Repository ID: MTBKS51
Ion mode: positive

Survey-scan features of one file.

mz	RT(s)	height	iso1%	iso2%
509.468	893	3.7e1	-	-
410.342	894	7.3e1	-	-
571.461	894	5.7e1	-	-
543.442	894	5.0e1	-	-
536.491	894	4.7e1	-	-
470.460	894	4.3e1	-	-
286.904	894	3.4e1	-	-
153.952	894	3.1e1	-	-
456.445	894	4.7e1	-	-
435.353	894	4.3e1	-	-
549.493	894	4.0e1	-	-
572.437	895	7.8e1	-	-
519.457	895	4.5e1	-	-
145.954	895	4.0e1	-	-
142.988	895	3.8e1	-	-
547.492	895	3.8e1	-	-
703.533	895	3.6e1	-	-
558.475	895	3.5e1	-	-
488.402	895	3.3e1	-	-
484.378	895	1.0e2	-	-
628.490	895	5.5e1	-	-
533.464	895	4.3e1	-	-
554.545	895	4.1e1	-	-
420.340	895	3.4e1	-	-
270.274	896	1.3e2	-	-
542.432	896	7.0e1	-	-
550.508	896	4.9e1	-	-
514.418	896	4.2e1	-	-
459.342	896	3.7e1	-	-
594.581	896	3.5e1	-	-
644.488	896	3.2e1	-	-
484.375	897	1.2e2	-	-
494.454	897	8.2e1	-	-
573.458	897	4.8e1	-	-
186.975	897	8.0e1	-	-
463.388	897	5.8e1	-	-
516.435	897	5.1e1	-	-
151.951	897	4.6e1	-	-
563.508	897	3.9e1	-	-
503.416	898	6.1e1	-	-
499.385	898	5.7e1	-	-
513.407	898	5.3e1	-	-
144.980	898	4.8e1	-	-
153.948	898	4.0e1	-	-
448.372	898	3.7e1	-	-
165.985	898	3.6e1	-	-
526.422	898	1.0e2	-	-
504.439	898	7.2e1	-	-
534.481	898	7.0e1	-	-
584.469	898	5.6e1	-	-
467.424	898	5.2e1	-	-
610.603	898	3.6e1	-	-
556.452	899	7.5e1	-	-
491.416	899	6.0e1	-	-
461.376	899	4.3e1	-	-
672.515	899	3.7e1	-	-
542.424	899	7.1e1	-	-
453.403	899	6.5e1	-	-
477.410	899	6.4e1	-	-
489.398	899	5.6e1	-	-
602.536	899	4.5e1	-	-
391.285	899	3.9e1	-	-
646.599	899	3.7e1	-	-
531.449	900	7.2e1	-	-
476.404	900	5.9e1	-	-
447.352	900	4.9e1	-	-
442.428	900	4.3e1	-	-
411.347	900	4.2e1	-	-
644.473	900	3.7e1	-	-
407.323	900	3.4e1	-	-
685.545	900	3.3e1	-	-
600.484	900	7.5e1	-	-
495.460	900	6.2e1	-	-
546.486	900	5.7e1	-	-
517.437	900	5.3e1	-	-
550.522	900	5.0e1	-	-
608.594	900	4.6e1	-	-
650.649	900	3.1e1	-	-
702.529	901	8.2e1	-	-
544.469	901	5.5e1	-	-
526.427	901	1.1e2	-	-
516.444	901	5.0e1	-	-
591.519	901	4.2e1	-	-
605.556	901	3.3e1	-	-
156.989	901	3.2e1	-	-
368.287	901	3.0e1	-	-
467.417	902	6.3e1	-	-
564.528	902	5.9e1	-	-
245.877	902	5.7e1	-	-
533.467	902	5.6e1	-	-
501.395	902	5.1e1	-	-
618.560	902	5.0e1	-	-
433.333	902	4.3e1	-	-
397.329	902	3.7e1	-	-
602.548	902	3.6e1	-	-
426.388	902	3.3e1	-	-
335.272	902	6.3e1	-	-
493.441	902	6.2e1	-	-
485.371	902	5.8e1	-	-
523.476	902	5.3e1	-	-
